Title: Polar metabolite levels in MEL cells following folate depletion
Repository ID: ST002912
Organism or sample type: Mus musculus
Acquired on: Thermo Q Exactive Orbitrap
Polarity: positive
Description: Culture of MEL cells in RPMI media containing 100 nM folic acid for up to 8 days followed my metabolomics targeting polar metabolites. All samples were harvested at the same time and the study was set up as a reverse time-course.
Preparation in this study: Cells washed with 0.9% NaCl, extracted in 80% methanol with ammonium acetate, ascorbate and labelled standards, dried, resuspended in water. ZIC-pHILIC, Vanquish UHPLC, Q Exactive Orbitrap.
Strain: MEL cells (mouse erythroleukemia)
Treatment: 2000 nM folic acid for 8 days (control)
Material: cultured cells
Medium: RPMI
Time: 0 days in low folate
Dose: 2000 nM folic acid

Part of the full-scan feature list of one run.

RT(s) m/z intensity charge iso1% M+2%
1147 689.773 4.4e5 - - -
1147 106.971 4.0e5 - - -
1147 846.745 3.9e5 - - -
1147 719.303 3.9e5 - - -
1147 921.710 3.4e5 - - -
1147 602.348 3.4e5 - - -
1147 316.920 3.2e5 - - -
1147 803.286 3.1e5 - - -
1147 899.729 3.0e5 - - -
1147 422.884 2.9e5 - - -
1147 542.320 2.5e5 2 85 -
1147 500.329 2.3e5 - - -
1147 615.311 2.3e5 - - -
1147 462.877 2.0e5 - - -
1147 487.366 1.9e5 - - -
1147 356.913 1.8e5 - - -
1147 73.196 1.8e5 - - -
1147 400.903 1.5e5 - - -
1147 398.840 9.7e4 - - -
1149 709.782 8.0e5 - - -
1149 751.774 6.7e5 - - -
1149 442.900 6.5e5 - - -
1149 770.312 5.6e5 - - -
1149 644.339 5.3e5 - - -
1149 854.293 4.7e5 - - -
1149 675.339 4.3e5 - - -
1149 739.813 4.3e5 - - -
1149 750.302 4.3e5 - - -
1149 919.737 4.2e5 - - -
1149 865.285 3.7e5 2 89 -
1149 540.349 3.4e5 - - -
1149 938.276 3.0e5 - - -
1149 532.832 3.0e5 - - -
1149 147.168 2.7e5 - - -
1149 102.974 2.5e5 - - -
1149 498.357 2.4e5 - - -
1149 699.293 2.4e5 - - -
1149 70.754 2.3e5 - - -
1149 72.758 2.2e5 - - -
1149 550.869 2.1e5 - - -
1149 382.904 2.1e5 - - -
1149 772.284 2.0e5 - - -
1149 519.822 1.8e5 - - -
1149 423.880 1.8e5 - - -
1149 463.872 1.6e5 - - -
1149 86.974 1.3e5 - - -
1149 86.973 1.0e5 - - -
1149 433.882 1.0e5 - - -
1149 524.836 9.9e4 - - -
1149 414.374 9.5e4 - - -
1150 398.884 7.6e5 - - -
1150 793.765 6.9e5 - - -
1150 666.321 5.4e5 - - -
1150 888.741 4.7e5 - - -
1150 677.311 4.5e5 - - -
1150 613.338 4.3e5 2 53 -
1150 128.904 4.1e5 - - -
1150 907.275 3.9e5 - - -
1150 961.728 3.1e5 - - -
1150 783.776 3.1e5 - - -
1150 688.302 3.0e5 - - -
1150 930.728 2.9e5 - - -
1150 91.743 2.8e5 - - -
1150 531.329 2.5e5 - - -
1150 509.348 1.9e5 - - -
1150 436.356 1.9e5 - - -
1150 668.293 1.8e5 - - -
1150 77.642 1.7e5 - - -
1150 401.898 1.6e5 - - -
1150 414.849 1.5e5 - - -
1150 73.196 1.5e5 - - -
1150 498.831 1.3e5 - - -
1150 504.849 1.1e5 - - -
1150 274.759 9.6e4 - - -
1150 518.365 9.4e4 - - -
1150 467.843 1.4e5 - - -
1151 477.846 7.3e5 - - -
1151 824.766 6.8e5 - - -
1151 621.855 6.1e5 - - -
1151 637.795 5.7e5 1 56 -
1151 128.915 5.7e5 - - -
1151 711.755 5.6e5 - - -
1151 413.859 5.1e5 - - -
1151 795.737 3.6e5 - - -
1151 976.665 3.4e5 - - -
1151 616.813 3.4e5 - - -
1151 298.922 3.3e5 - - -
1151 234.902 3.1e5 - - -
1151 949.266 3.0e5 - - -
1151 274.890 2.6e5 - - -
1151 484.843 2.5e5 - - -
1151 834.785 2.5e5 - - -
1151 594.831 2.3e5 - - -
1151 357.908 2.2e5 - - -
1151 918.768 2.1e5 - - -
1151 635.822 2.1e5 - - -
1151 890.709 2.0e5 - - -
1151 467.342 1.4e5 - - -
1151 480.821 1.3e5 - - -
1151 316.187 8.8e4 - - -
1153 778.828 6.4e5 - - -
1153 487.867 6.3e5 - - -
1153 959.757 6.1e5 - - -
1153 633.849 5.8e5 1 49 -
1153 762.765 5.2e5 - - -
1153 823.294 5.2e5 - - -
1153 717.330 4.4e5 2 129 -
1153 896.285 3.8e5 - - -
1153 979.765 3.7e5 - - -
1153 413.265 3.5e5 - - -
1153 579.864 3.5e5 - - -
1153 770.812 3.2e5 - - -
1153 657.302 3.2e5 - - -
1153 466.886 3.2e5 - - -
1153 562.329 3.2e5 - - -
1153 378.879 2.9e5 - - -
1153 234.822 2.1e5 - - -
1153 467.356 1.7e5 - - -
1153 319.894 1.2e5 - - -
1153 254.932 1.0e5 - - -
1153 436.856 9.2e4 - - -
1153 498.858 8.8e4 - - -
1154 728.321 4.9e5 - - -
1154 700.765 4.8e5 - - -
1154 128.962 4.7e5 - - -
1154 488.868 3.5e5 - - -
1154 168.953 3.4e5 - - -
1154 129.138 2.4e5 - - -
1154 307.895 2.0e5 - - -
1154 520.339 1.8e5 - - -
1154 234.797 1.4e5 - - -
1154 730.793 1.4e5 - - -
1154 529.844 1.2e5 - - -
1154 379.916 1.1e5 - - -
1154 531.815 9.7e4 - - -
1154 352.900 9.4e4 - - -
1154 263.146 7.8e4 - - -
1154 537.873 9.8e4 - - -
1156 843.302 2.5e5 - - -
1156 822.741 1.9e5 - - -
1156 604.321 1.6e5 - - -
1156 274.788 1.4e5 - - -
1156 292.920 1.1e5 - - -
1156 358.881 9.5e4 - - -
1157 528.887 3.6e5 - - -
1157 633.347 3.4e5 - - -
1157 129.002 3.1e5 - - -
1157 268.893 2.8e5 - - -
1157 678.814 2.1e5 - - -
1157 611.867 1.7e5 - - -
1157 478.348 1.4e5 - - -
1157 75.200 1.4e5 - - -
1157 70.315 1.3e5 - - -
1157 442.875 1.2e5 - - -
1157 275.030 1.1e5 - - -
1157 292.907 9.9e4 - - -
1157 305.157 7.9e4 - - -
1158 168.940 3.1e5 - - -
1158 308.885 2.4e5 - - -
1158 467.843 1.3e5 - - -
1158 261.121 1.0e5 - - -
1158 440.829 8.6e4 - - -
1158 467.858 7.9e4 - - -
1159 294.873 6.7e4 - - -
1160 128.914 4.6e5 - - -
1160 274.898 3.2e5 - - -
1160 91.743 2.0e5 - - -
1160 666.822 1.8e5 - - -
1160 84.964 1.8e5 - - -
1160 319.895 8.9e4 - - -
1160 316.906 7.5e4 - - -
1160 79.647 6.4e4 - - -
1161 128.960 5.4e5 - - -
1161 212.032 2.9e5 - - -
1161 546.793 1.6e5 - - -
1161 127.969 1.3e5 - - -
1161 761.293 1.2e5 - - -
1161 254.932 7.2e4 - - -
1161 485.830 6.4e4 - - -
1163 700.767 1.6e5 - - -
1163 292.876 1.4e5 - - -
1163 462.877 9.0e4 - - -
1163 718.831 8.8e4 - - -
1163 446.814 8.5e4 - - -
1164 801.812 1.7e5 - - -
1164 91.743 1.3e5 - - -
1164 728.822 9.4e4 - - -
1164 329.890 8.0e4 - - -
1164 518.366 7.6e4 - - -
1164 334.865 7.0e4 - - -
1164 277.199 6.6e4 - - -
1164 360.890 7.5e4 - - -
1166 484.895 5.1e5 1 12 -
1166 582.272 2.8e5 - - -
1166 374.857 2.5e5 - - -
1166 168.939 2.1e5 - - -
1166 129.002 2.0e5 - - -
1166 162.953 2.0e5 - - -
1166 393.290 1.2e5 - - -
1166 128.944 1.1e5 - - -
